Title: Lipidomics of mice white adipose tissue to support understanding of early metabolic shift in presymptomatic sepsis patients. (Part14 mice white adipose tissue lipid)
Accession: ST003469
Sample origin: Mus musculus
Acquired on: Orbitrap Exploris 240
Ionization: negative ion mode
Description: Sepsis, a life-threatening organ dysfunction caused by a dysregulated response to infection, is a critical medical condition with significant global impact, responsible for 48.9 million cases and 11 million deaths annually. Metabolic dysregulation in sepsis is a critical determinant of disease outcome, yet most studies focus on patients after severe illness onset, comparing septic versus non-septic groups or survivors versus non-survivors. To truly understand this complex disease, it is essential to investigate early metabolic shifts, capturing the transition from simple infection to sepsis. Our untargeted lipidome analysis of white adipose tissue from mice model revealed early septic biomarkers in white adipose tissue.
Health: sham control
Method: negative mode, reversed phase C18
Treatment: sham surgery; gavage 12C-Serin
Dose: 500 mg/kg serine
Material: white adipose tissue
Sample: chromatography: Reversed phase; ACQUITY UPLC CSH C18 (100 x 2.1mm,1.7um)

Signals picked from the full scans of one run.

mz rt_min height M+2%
698.513 9.53 4.2e5 12
1021.093 9.53 8.9e4 -
1085.129 9.54 2.2e5 -
985.081 9.54 1.0e5 -
1087.128 9.55 2.5e5 -
1010.121 9.55 2.4e5 -
969.115 9.55 1.4e5 -
203.082 9.55 1.0e5 -
990.165 9.56 3.3e5 61
968.115 9.56 1.4e5 -
1034.068 9.56 1.3e5 -
993.113 9.56 1.2e5 -
1022.092 9.56 1.1e5 58
1002.089 9.56 1.1e5 -
994.111 9.57 1.5e5 -
933.215 9.57 1.3e5 -
934.217 9.57 1.2e5 70
728.524 9.57 1.2e5 -
872.563 9.57 1.2e5 -
1006.124 9.59 8.0e5 83
817.157 9.59 7.4e5 69
202.079 9.59 6.8e5 -
977.171 9.59 3.7e5 78
203.087 9.59 2.2e5 -
728.109 9.59 2.2e5 -
994.184 9.59 1.4e5 68
1032.070 9.59 1.2e5 -
986.146 9.59 1.2e5 -
1020.093 9.59 1.0e5 -
1030.115 9.59 1.0e5 -
943.183 9.60 3.1e5 -
908.207 9.60 2.3e5 66
921.150 9.60 1.3e5 -
1000.091 9.61 4.3e5 -
1021.200 9.62 5.2e5 72
945.182 9.62 3.5e5 52
727.107 9.62 2.8e5 -
729.106 9.62 1.7e5 -
876.145 9.62 9.9e4 -
1011.121 9.62 9.3e4 -
907.207 9.63 2.6e5 -
922.151 9.63 1.1e5 -
923.149 9.63 1.1e5 -
875.144 9.63 1.0e5 -
1082.141 9.63 9.1e4 46
1071.113 9.64 1.1e5 -
895.154 9.64 1.1e5 -
1081.145 9.66 8.9e4 -
1070.112 9.67 1.0e5 -
661.369 9.74 1.8e5 78
727.310 9.74 1.0e5 -
724.309 9.75 2.0e5 -
599.500 9.75 1.8e5 -
650.498 9.75 8.9e4 -
572.481 9.77 3.0e5 31
671.398 9.77 1.3e5 -
1259.995 9.81 9.9e4 42
1032.091 9.82 1.5e5 -
1257.997 9.82 1.1e5 -
790.539 9.83 5.3e5 15
1030.094 9.83 1.0e5 -
854.591 9.85 7.3e5 18
1042.121 9.85 1.2e5 42
977.152 9.86 1.8e5 -
1033.089 9.86 9.6e4 -
997.078 9.87 1.7e5 -
1031.094 9.87 9.3e4 -
1046.015 9.88 8.1e5 -
803.105 9.88 6.9e5 66
986.046 9.88 4.2e5 99
830.591 9.88 4.0e5 -
1057.044 9.88 2.6e5 -
978.017 9.88 1.5e5 64
976.019 9.88 8.9e4 -
963.119 9.89 2.6e5 88
1037.120 9.89 2.2e5 79
978.153 9.89 1.5e5 -
984.042 9.90 3.1e5 -
1058.042 9.90 2.8e5 54
1062.065 9.90 1.1e5 88
1037.983 9.92 4.2e5 75
1056.044 9.92 2.8e5 -
982.046 9.92 2.6e5 -
1035.985 9.92 2.6e5 -
992.074 9.92 1.1e5 79
966.110 9.94 1.8e5 -
968.103 9.96 1.5e5 -
967.108 9.97 1.1e5 -
1071.167 9.97 1.0e5 92
958.071 9.99 8.9e4 -
653.480 9.99 8.9e4 -
724.309 10.00 5.2e5 89
728.304 10.00 1.8e5 13
734.338 10.03 1.5e5 87
1020.183 10.12 1.2e5 -
1099.197 10.12 1.0e5 -
305.936 10.13 1.3e5 -
239.949 10.14 4.2e5 -
229.920 10.14 3.6e5 -
225.897 10.14 3.4e5 -
1082.121 10.14 3.1e5 91
303.939 10.14 2.4e5 -
352.853 10.14 2.2e5 -
221.889 10.14 1.7e5 -
420.841 10.14 1.5e5 -
241.946 10.14 1.4e5 -
231.932 10.14 1.2e5 -
227.894 10.14 1.0e5 -
205.988 10.14 1.0e5 -
275.824 10.14 9.8e4 -
482.811 10.14 9.5e4 -
283.856 10.14 9.4e4 -
1097.197 10.15 1.2e5 -
349.944 10.15 9.6e4 -
341.049 10.16 2.8e5 -
1021.183 10.16 2.0e5 -
1019.182 10.16 1.5e5 -
1053.168 10.16 1.0e5 85
984.206 10.17 1.0e5 -
1072.095 10.18 3.2e5 -
1128.034 10.18 1.4e5 71
985.204 10.18 1.0e5 -
1139.064 10.19 2.0e5 47
1093.058 10.19 1.8e5 -
1090.060 10.19 1.7e5 -
608.526 10.19 1.1e5 -
1077.090 10.20 1.1e5 -
900.585 10.20 1.1e5 -
210.950 10.21 4.7e5 -
493.242 10.21 2.6e5 -
1029.539 10.21 1.2e5 -
1127.168 10.21 1.0e5 78
983.205 10.21 9.7e4 -
893.155 10.23 6.2e5 78
969.192 10.23 3.8e5 16
1102.087 10.23 3.8e5 56
1100.089 10.23 3.4e5 -
1007.166 10.23 3.2e5 79
1138.063 10.23 2.5e5 -
820.562 10.23 2.4e5 -
1092.058 10.23 2.3e5 -
803.105 10.23 2.2e5 -
1079.188 10.23 2.0e5 -
1136.065 10.23 1.7e5 -
512.166 10.23 1.6e5 43
1003.170 10.23 1.4e5 -
1030.190 10.23 1.3e5 42
204.974 10.23 1.2e5 -
1001.172 10.23 1.1e5 -
215.868 10.24 5.2e5 -
221.025 10.24 3.8e5 -
217.866 10.24 3.6e5 -
1074.093 10.24 3.5e5 61
1073.095 10.24 2.9e5 -
502.138 10.24 2.4e5 -
1038.117 10.24 2.3e5 53
229.874 10.24 2.2e5 -
313.968 10.24 2.1e5 31
1037.119 10.24 2.1e5 -
231.917 10.24 2.0e5 -
1036.116 10.24 1.9e5 -
1094.056 10.24 1.8e5 -
308.908 10.24 1.2e5 -
1111.120 10.24 1.1e5 -
307.936 10.24 1.1e5 -
875.145 10.25 4.5e5 76
966.565 10.25 2.0e5 -
1010.162 10.25 1.5e5 -
897.153 10.25 1.4e5 -
805.104 10.25 1.4e5 -
882.553 10.25 1.2e5 -
1090.507 10.25 1.0e5 -
626.252 10.25 9.2e4 -
898.578 10.26 6.6e5 -
261.892 10.26 3.4e5 -
960.549 10.26 3.2e5 -
299.002 10.26 2.6e5 -
1028.536 10.26 2.1e5 -
804.106 10.26 1.4e5 -
888.550 10.26 1.2e5 -
239.903 10.26 1.2e5 -
346.018 10.26 1.1e5 -
847.581 10.26 1.0e5 -
494.245 10.26 8.9e4 -
1021.518 10.26 8.7e4 -
1081.190 10.27 1.6e5 -
1096.524 10.27 1.0e5 -
716.523 10.29 4.2e5 -
504.135 10.29 1.7e5 -
271.921 10.29 1.5e5 -
804.363 10.30 1.1e5 -
252.997 10.30 9.7e4 -
256.955 10.31 3.6e5 -
494.106 10.31 1.3e5 -
752.461 10.31 1.2e5 -
806.359 10.31 8.7e4 -
492.109 10.32 1.5e5 -
263.889 10.33 2.1e5 -
953.121 10.35 2.2e5 -
760.354 10.36 7.0e5 72
754.320 10.36 6.1e5 14
679.496 10.36 5.4e5 -
747.484 10.36 3.3e5 14
856.606 10.36 2.5e5 -
751.457 10.36 2.4e5 -
1139.154 10.36 1.9e5 90
773.331 10.36 1.7e5 -
678.499 10.36 1.4e5 -
794.332 10.36 1.3e5 88
1198.029 10.36 1.3e5 -
1208.059 10.36 1.2e5 51
1089.158 10.36 1.1e5 -
748.329 10.36 1.0e5 -
696.487 10.36 9.5e4 -
219.845 10.37 7.9e5 -
221.842 10.37 5.4e5 -
255.822 10.37 2.0e5 -
299.866 10.37 1.1e5 -
669.467 10.37 9.5e4 41
257.819 10.38 2.1e5 -
775.328 10.38 1.2e5 26
857.610 10.42 1.0e5 -
926.080 10.43 6.4e5 99
936.110 10.43 4.0e5 84
1006.124 10.44 3.9e5 74
917.185 10.44 3.4e5 68
918.051 10.44 2.4e5 81
916.053 10.44 1.6e5 -
917.054 10.44 1.5e5 -
988.045 10.45 6.7e5 51
986.047 10.45 5.3e5 -
924.076 10.45 4.3e5 -
978.016 10.45 1.9e5 73
889.194 10.45 9.3e4 -
996.086 10.47 4.0e5 95
922.079 10.47 3.1e5 -
904.152 10.47 2.1e5 53
977.159 10.47 2.1e5 71
932.106 10.47 1.9e5 -
934.106 10.47 1.8e5 -
976.019 10.47 1.3e5 -
1085.127 10.48 2.2e5 -
1127.109 10.48 1.2e5 -
943.185 10.48 1.0e5 -
1087.127 10.49 2.5e5 -
446.905 10.49 1.0e5 -
259.934 10.49 8.8e4 -
1103.118 10.50 2.9e5 -
903.153 10.50 2.4e5 -
933.108 10.50 1.7e5 -
1149.123 10.50 1.0e5 -
1121.135 10.51 4.0e5 -
203.074 10.51 2.7e5 -
461.116 10.51 1.7e5 -
1072.142 10.51 1.7e5 -
727.108 10.51 1.6e5 -
434.872 10.51 1.6e5 -
1159.150 10.51 1.4e5 -
433.871 10.51 1.0e5 -
557.816 10.51 9.7e4 -
1112.221 10.51 8.9e4 -
729.107 10.51 8.9e4 -
203.087 10.52 7.4e5 -
1113.149 10.52 2.7e5 -
508.876 10.52 2.4e5 -
201.071 10.52 1.6e5 -
1070.145 10.52 1.6e5 -
1115.061 10.52 1.1e5 -
1052.250 10.53 7.5e5 -
240.059 10.53 6.5e5 -
817.157 10.53 4.8e5 72
907.207 10.53 3.7e5 66
1102.116 10.53 2.8e5 -
1182.127 10.53 2.3e5 84
1112.147 10.53 2.2e5 -
1137.145 10.53 1.9e5 -
1123.177 10.53 1.9e5 -
789.144 10.53 1.7e5 -
1081.172 10.53 1.5e5 -
1150.121 10.53 1.2e5 -
1023.203 10.53 1.0e5 -
265.148 10.53 9.0e4 -
1093.240 10.54 7.8e5 -
1142.085 10.54 7.2e5 -
241.056 10.54 4.7e5 -
1130.112 10.54 3.2e5 57
1146.082 10.54 2.9e5 -
1174.151 10.54 2.2e5 98
1141.225 10.54 2.0e5 -
1033.247 10.54 1.9e5 -
1048.238 10.54 1.7e5 -
1186.123 10.54 1.5e5 -
1147.198 10.54 1.5e5 -
1137.246 10.54 1.5e5 -
638.833 10.54 1.4e5 -
1160.148 10.54 1.1e5 -
1073.142 10.54 1.1e5 -
1070.216 10.54 1.1e5 -
1029.169 10.54 1.1e5 -
835.528 10.54 1.0e5 -
1069.143 10.55 2.0e5 -
1158.149 10.55 1.5e5 -
728.108 10.55 1.4e5 -
1146.201 10.55 1.2e5 -
227.494 10.55 1.1e5 -
896.496 10.55 1.1e5 -
1153.126 10.55 1.1e5 -
1138.147 10.56 1.6e5 -
1193.156 10.56 1.4e5 -
1163.204 10.56 1.4e5 -
1165.202 10.56 1.1e5 -
1104.192 10.56 1.1e5 -
1044.172 10.56 1.1e5 -
744.546 10.56 1.1e5 -
1067.221 10.56 1.0e5 -
456.861 10.56 9.7e4 -
1079.170 10.56 9.3e4 -
297.047 10.57 6.3e5 -
1166.122 10.57 5.5e5 52
298.047 10.57 2.2e5 -
1140.228 10.57 2.0e5 -
203.082 10.57 2.0e5 -
1050.251 10.57 1.9e5 -
1071.143 10.57 1.7e5 -
1069.217 10.57 1.6e5 -
1208.167 10.57 1.4e5 -
1110.182 10.57 1.1e5 -
1148.197 10.57 1.1e5 -
964.484 10.57 1.0e5 -
1192.157 10.57 9.8e4 -
1142.222 10.57 8.7e4 -
315.075 10.58 7.8e5 -
1051.250 10.58 7.1e5 -
1164.122 10.58 4.3e5 -
1185.126 10.58 1.7e5 -
1147.084 10.58 1.6e5 -
1080.172 10.58 1.2e5 -
1152.124 10.58 1.1e5 -
1029.150 10.58 1.0e5 -
299.044 10.58 8.8e4 -
1053.248 10.60 6.1e5 39
224.027 10.60 4.6e5 -
1140.084 10.60 4.3e5 -
225.025 10.60 3.5e5 -
248.900 10.60 1.9e5 -
1138.237 10.60 1.7e5 -
1145.202 10.60 1.5e5 -
421.226 10.60 1.2e5 -
729.178 10.60 1.1e5 -
1206.169 10.60 1.1e5 -
1059.232 10.60 9.2e4 -
1129.109 10.61 3.4e5 -
1139.231 10.61 2.3e5 -
834.526 10.61 1.7e5 -
1122.133 10.61 1.5e5 -
343.994 10.61 9.3e4 -
742.539 10.62 6.8e5 -
1144.083 10.62 5.7e5 -
570.846 10.62 2.0e5 -
1026.175 10.62 1.9e5 -
1026.147 10.62 1.5e5 -
1164.201 10.62 1.3e5 -
593.122 10.62 9.1e4 -
953.124 10.62 8.8e4 -
1112.104 10.63 2.9e5 -
489.829 10.63 1.6e5 -
1207.170 10.63 1.0e5 -
310.870 10.63 9.4e4 -
1141.085 10.65 3.5e5 -
1127.110 10.65 1.9e5 -
595.101 10.65 1.8e5 -
1151.124 10.67 9.6e4 -
1128.115 10.68 2.3e5 -
792.554 10.70 1.2e5 -
968.192 10.71 1.0e5 -
894.156 10.74 1.8e5 -
965.195 10.75 2.1e5 89
895.155 10.77 1.7e5 33
875.145 10.77 1.0e5 70
893.156 10.78 2.2e5 -
1138.064 10.79 2.3e5 -
1136.064 10.79 1.5e5 -
1148.090 10.79 9.3e4 -
305.936 10.81 1.2e5 -
303.939 10.85 1.7e5 -
750.325 10.89 1.2e5 103
1093.239 10.90 8.9e4 -
259.816 10.90 8.7e4 -
221.842 10.91 5.2e5 -
257.819 10.91 2.0e5 -
821.481 10.93 1.7e5 -
832.375 10.93 1.2e5 -
223.839 10.93 1.1e5 -
210.950 10.95 4.5e5 -
707.518 10.95 2.0e5 -
512.166 10.95 1.6e5 -
679.497 10.95 8.8e4 -
774.345 10.96 1.5e5 -
207.976 10.96 1.0e5 -
491.359 10.96 1.0e5 -
